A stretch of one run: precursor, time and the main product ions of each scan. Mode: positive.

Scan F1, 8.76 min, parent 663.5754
MINOR (below 10%): m/z 149.130; 262.252; 277.215; 367.337; 383.150; 439.204; 491.456; 526.910; 549.469; 627.632; 645.442
MODERATE (10-50%): m/z 369.351; 495.265; 551.330; 607.391; 645.564; 645.641
MAJOR (above 50% of base peak): m/z 663.571

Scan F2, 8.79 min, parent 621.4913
MINOR (below 10%): m/z 267.213; 284.297; 285.303; 335.175; 354.377; 355.377; 509.185; 561.560; 565.245; 565.263; 589.573; 601.703; 603.656; 604.598
MODERATE (10-50%): m/z 266.284; 267.288; 603.626
MAJOR (above 50% of base peak): m/z 621.489

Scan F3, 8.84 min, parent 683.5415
MINOR (below 10%): m/z 315.191; 412.355; 437.367; 438.362; 465.391; 466.398; 522.463; 549.492; 550.493; 577.520; 579.543; 665.666
MODERATE (10-50%): m/z 383.316; 384.319; 409.331; 410.335; 578.524
MAJOR (above 50% of base peak): m/z 683.540

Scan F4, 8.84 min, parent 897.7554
MINOR (below 10%): m/z 184.073; 277.216; 559.472; 599.508; 603.534; 613.484; 617.514; 641.518; 773.620; 783.659; 837.522; 837.684; 839.690; 879.746; 880.738; 884.706
MODERATE (10-50%): m/z 615.498
MAJOR (above 50% of base peak): m/z 897.754

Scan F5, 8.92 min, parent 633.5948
MINOR (below 10%): m/z 253.271; 368.389; 369.392; 603.625; 631.595
MODERATE (10-50%): m/z 252.268; 282.279; 283.282; 615.627
MAJOR (above 50% of base peak): m/z 264.268; 265.272

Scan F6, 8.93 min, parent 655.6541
MINOR (below 10%): m/z 135.124; 252.266; 253.274; 282.282; 283.285; 415.031; 607.629; 614.638; 633.647; 637.633; 653.552
MODERATE (10-50%): m/z 264.269; 265.273
MAJOR (above 50% of base peak): m/z 655.651

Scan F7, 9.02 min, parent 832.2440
MINOR (below 10%): m/z 184.073; 221.084; 239.093; 281.051; 295.103; 299.063; 341.019; 359.027; 400.990; 415.038; 429.091; 503.108; 577.127; 649.518; 773.510; 815.215
MODERATE (10-50%): m/z 355.070
MAJOR (above 50% of base peak): m/z 832.243

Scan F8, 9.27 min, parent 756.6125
MINOR (below 10%): m/z 184.074; 355.252; 360.355; 373.267; 397.291; 415.300; 416.311; 636.538; 741.596
MODERATE (10-50%): m/z 337.242; 696.586
MAJOR (above 50% of base peak): m/z 756.608

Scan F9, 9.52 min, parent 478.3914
MINOR (below 10%): m/z 88.079
MAJOR (above 50% of base peak): m/z 88.112; 478.396

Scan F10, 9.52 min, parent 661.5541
MINOR (below 10%): m/z 147.119; 476.240; 643.638; 659.449
MODERATE (10-50%): m/z 293.210
MAJOR (above 50% of base peak): m/z 661.555

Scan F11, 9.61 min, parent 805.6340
MINOR (below 10%): m/z 184.074; 491.413; 493.424; 495.443; 519.443; 525.452; 545.461; 549.400; 573.490; 575.506; 599.504; 601.524; 603.537; 622.487; 745.609; 746.488; 787.771
MAJOR (above 50% of base peak): m/z 805.633

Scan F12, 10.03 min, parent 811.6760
MINOR (below 10%): m/z 185.076; 555.441
MODERATE (10-50%): m/z 184.073
MAJOR (above 50% of base peak): m/z 811.679

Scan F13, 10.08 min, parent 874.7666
MINOR (below 10%): m/z 551.494; 552.498; 573.481; 574.487; 575.496; 576.503; 577.509; 578.516; 579.520; 598.493; 599.499; 600.502; 601.507; 602.521; 603.520; 854.733
MODERATE (10-50%): m/z 857.745
MAJOR (above 50% of base peak): m/z 874.771

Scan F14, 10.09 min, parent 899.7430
MINOR (below 10%): m/z 575.497; 576.508; 578.515; 597.487; 605.542; 625.515; 626.515; 864.744; 879.750
MODERATE (10-50%): m/z 577.511; 598.494; 604.532
MAJOR (above 50% of base peak): m/z 599.497; 600.506; 601.513; 602.517; 603.528; 882.759

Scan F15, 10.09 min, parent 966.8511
MINOR (below 10%): m/z 575.502; 597.493; 599.502; 601.516; 601.537; 619.474; 621.489; 623.503; 625.529; 645.484; 647.502; 651.536; 948.794
MODERATE (10-50%): m/z 88.112
MAJOR (above 50% of base peak): m/z 901.729; 966.854

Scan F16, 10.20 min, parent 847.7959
MINOR (below 10%): m/z 313.274; 577.519; 578.525; 604.539; 812.723
MODERATE (10-50%): m/z 547.474; 548.477; 549.489; 551.505; 552.509; 573.490; 575.504; 601.521; 602.525; 830.735
MAJOR (above 50% of base peak): m/z 550.493; 574.493; 576.508

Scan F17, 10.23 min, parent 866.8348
MINOR (below 10%): m/z 88.112; 236.237; 247.242; 250.252; 262.254; 364.358; 551.500; 577.520; 584.472; 584.578; 586.489; 598.492; 612.608; 863.907; 864.015
MODERATE (10-50%): m/z 264.269; 586.593
MAJOR (above 50% of base peak): m/z 866.833

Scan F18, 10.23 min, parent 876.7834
MINOR (below 10%): m/z 264.240; 574.492; 575.497; 576.503; 580.529; 581.529; 600.505; 601.510; 603.518; 604.529; 605.535; 841.748
MODERATE (10-50%): m/z 577.508; 578.513; 579.519; 602.514; 859.757
MAJOR (above 50% of base peak): m/z 876.786

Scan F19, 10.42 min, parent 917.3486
MINOR (below 10%): m/z 614.896
MODERATE (10-50%): m/z 611.881
MAJOR (above 50% of base peak): m/z 612.887; 613.894; 917.348

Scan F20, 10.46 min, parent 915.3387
MINOR (below 10%): m/z 609.867; 613.893; 614.894; 868.745; 897.881
MODERATE (10-50%): m/z 610.874; 611.881; 612.886
MAJOR (above 50% of base peak): m/z 915.337

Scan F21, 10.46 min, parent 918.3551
MODERATE (10-50%): m/z 612.886; 614.896
MAJOR (above 50% of base peak): m/z 613.893; 918.354

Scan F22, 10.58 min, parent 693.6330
MINOR (below 10%): m/z 147.119; 148.117; 149.132; 163.137; 234.228; 244.211; 579.540; 633.464; 676.739
MODERATE (10-50%): m/z 369.350; 372.362; 693.625
MAJOR (above 50% of base peak): m/z 370.354; 371.359

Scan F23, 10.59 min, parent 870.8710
MINOR (below 10%): m/z 392.389; 573.480; 577.514; 586.594; 599.497; 632.633; 855.737
MODERATE (10-50%): m/z 264.268; 614.624
MAJOR (above 50% of base peak): m/z 870.864

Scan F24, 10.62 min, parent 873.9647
MINOR (below 10%): m/z 264.266; 265.272; 573.490; 602.521; 857.746; 857.770
MODERATE (10-50%): m/z 369.350; 574.488; 578.524; 591.536; 599.503; 600.506; 603.537; 856.745
MAJOR (above 50% of base peak): m/z 575.502; 576.505; 577.519; 601.518

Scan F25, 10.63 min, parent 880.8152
MINOR (below 10%): m/z 184.073; 576.507; 577.512; 578.520; 582.542; 583.547; 603.535; 604.538; 605.541; 608.566; 609.562; 863.784
MODERATE (10-50%): m/z 579.524; 580.529; 581.533; 606.544; 607.548
MAJOR (above 50% of base peak): m/z 880.813

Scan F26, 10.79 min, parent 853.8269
MODERATE (10-50%): m/z 551.505; 552.509; 579.536
MAJOR (above 50% of base peak): m/z 580.541

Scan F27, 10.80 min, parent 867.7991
MINOR (below 10%): m/z 565.521; 566.524; 577.519; 583.527; 585.546; 593.553; 594.555; 605.553; 611.560; 857.759
MAJOR (above 50% of base peak): m/z 579.536; 580.540

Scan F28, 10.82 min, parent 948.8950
MINOR (below 10%): m/z 577.519; 579.533; 580.536; 603.532; 604.556; 605.545; 888.731
MODERATE (10-50%): m/z 88.112
MAJOR (above 50% of base peak): m/z 948.893

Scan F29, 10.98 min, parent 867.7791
MODERATE (10-50%): m/z 579.534
MAJOR (above 50% of base peak): m/z 580.538

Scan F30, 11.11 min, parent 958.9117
MINOR (below 10%): m/z 263.237; 573.488; 575.504; 603.535; 657.582; 663.630; 685.613; 687.629; 923.845
MODERATE (10-50%): m/z 941.855
MAJOR (above 50% of base peak): m/z 601.520; 659.598; 661.614

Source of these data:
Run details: run type: pooled QC
Dataset: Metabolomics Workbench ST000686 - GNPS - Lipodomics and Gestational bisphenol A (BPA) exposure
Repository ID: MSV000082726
